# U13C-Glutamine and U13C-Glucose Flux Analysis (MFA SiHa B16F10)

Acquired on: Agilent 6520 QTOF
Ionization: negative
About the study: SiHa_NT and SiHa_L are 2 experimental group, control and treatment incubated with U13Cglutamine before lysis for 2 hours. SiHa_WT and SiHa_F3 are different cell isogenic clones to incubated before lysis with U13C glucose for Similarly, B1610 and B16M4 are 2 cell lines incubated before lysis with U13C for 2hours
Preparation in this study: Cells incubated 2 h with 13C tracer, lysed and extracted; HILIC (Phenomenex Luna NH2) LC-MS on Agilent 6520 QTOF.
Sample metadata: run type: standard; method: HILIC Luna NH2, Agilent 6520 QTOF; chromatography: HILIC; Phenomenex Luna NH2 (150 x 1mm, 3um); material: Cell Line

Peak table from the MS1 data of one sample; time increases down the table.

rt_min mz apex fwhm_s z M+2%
0.17 540.350 1.0e3 10 - -
0.19 454.272 1.8e3 42 - -
0.19 585.339 1.2e3 6 - -
0.19 211.070 1.0e3 16 - -
0.22 299.130 9.7e2 4 - -
0.22 382.166 9.5e2 17 - -
0.24 546.232 1.4e3 22 - -
0.24 481.306 1.3e3 10 - -
0.24 525.298 1.2e3 8 - -
0.25 429.208 1.8e3 5 - -
0.25 275.883 1.1e3 11 - -
0.25 605.196 9.8e2 15 - -
0.25 588.264 9.6e2 12 - -
0.27 499.306 1.2e3 10 - -
0.27 473.285 9.8e2 8 - -
0.29 293.178 1.9e3 11 - -
0.29 325.183 1.3e3 10 - -
0.30 413.829 1.8e3 15 - -
0.30 449.286 1.2e3 6 - -
0.30 307.180 1.1e3 7 - -
0.30 299.132 9.9e2 8 - -
0.32 316.929 1.5e3 30 - -
0.32 449.293 1.2e3 7 - -
0.32 458.235 1.2e3 11 - -
0.32 332.001 1.2e3 31 - -
0.32 451.160 9.4e2 20 - -
0.34 414.826 2.1e3 19 - -
0.34 311.222 1.1e3 11 - -
0.34 365.230 9.8e2 5 - -
0.34 311.167 9.4e2 13 - -
0.34 468.243 9.4e2 9 - -
0.35 330.013 1.2e3 17 - -
0.35 583.332 1.0e3 16 - -
0.35 275.879 9.8e2 6 - -
0.35 537.291 9.6e2 7 - -
0.35 411.229 9.6e2 11 - -
0.37 473.296 1.1e3 6 - -
0.37 465.285 9.7e2 7 - -
0.40 429.202 1.8e3 10 - -
0.40 247.041 1.2e3 36 - -
0.42 329.233 1.4e3 38 - -
0.42 346.019 9.7e2 21 - -
0.44 234.925 2.0e3 16 - -
0.44 275.883 1.1e3 6 - -
0.45 499.301 1.3e3 17 - -
0.45 547.226 1.1e3 14 - -
0.45 827.996 9.6e2 8 - -
0.47 392.966 1.0e3 23 - -
0.49 325.176 1.1e3 12 - -
0.50 509.327 1.2e3 11 - -
0.50 423.276 1.1e3 20 - -
0.50 587.240 1.1e3 29 - -
0.50 631.217 9.7e2 13 - -
0.50 353.138 9.6e2 20 - -
0.52 351.219 1.8e3 14 - -
0.52 493.311 1.3e3 26 - -
0.52 414.833 1.2e3 8 - -
0.52 368.187 1.1e3 33 - -
0.54 396.865 1.7e3 17 - -
0.54 454.267 1.6e3 8 - -
0.54 481.300 1.5e3 25 - -
0.54 311.169 9.4e2 12 - -
0.55 330.016 1.2e3 38 - -
0.55 325.020 1.0e3 48 - -
0.57 473.292 1.4e3 10 - -
0.57 275.880 1.1e3 4 - -
0.57 998.028 1.1e3 13 - -
0.59 429.201 2.0e3 12 - -
0.59 414.825 1.6e3 8 - -
0.60 458.228 1.5e3 37 - -
0.62 565.319 1.0e3 18 - -
0.64 450.936 1.6e3 9 - -
0.64 496.322 1.5e3 25 - -
0.64 525.301 1.3e3 24 - -
0.64 855.974 1.2e3 10 - -
0.65 297.151 1.4e3 16 - -
0.65 493.315 1.3e3 13 - -
0.65 380.254 1.0e3 35 - -
0.67 314.988 1.1e3 30 - -
0.69 385.211 9.7e2 24 - -
0.69 465.285 9.4e2 13 - -
0.70 408.276 1.4e3 10 - -
0.70 537.292 1.0e3 6 - -
0.70 334.146 1.0e3 24 - -
0.70 470.257 9.4e2 14 - -
0.74 311.219 1.0e3 28 - -
0.75 422.994 1.5e3 30 - -
0.75 363.822 1.3e3 17 - -
0.75 585.340 1.2e3 7 - -
0.75 339.118 9.4e2 14 - -
0.77 335.066 1.5e3 16 - -
0.77 499.305 1.3e3 12 - -
0.77 572.244 1.1e3 22 - -
0.77 373.052 1.0e3 13 - -
0.79 267.148 1.3e3 15 - -
0.80 553.297 9.6e2 8 - -
0.82 485.263 1.8e3 19 - -
0.82 509.328 1.5e3 53 - -
0.82 258.075 1.1e3 19 - -
0.82 547.219 1.1e3 11 - -
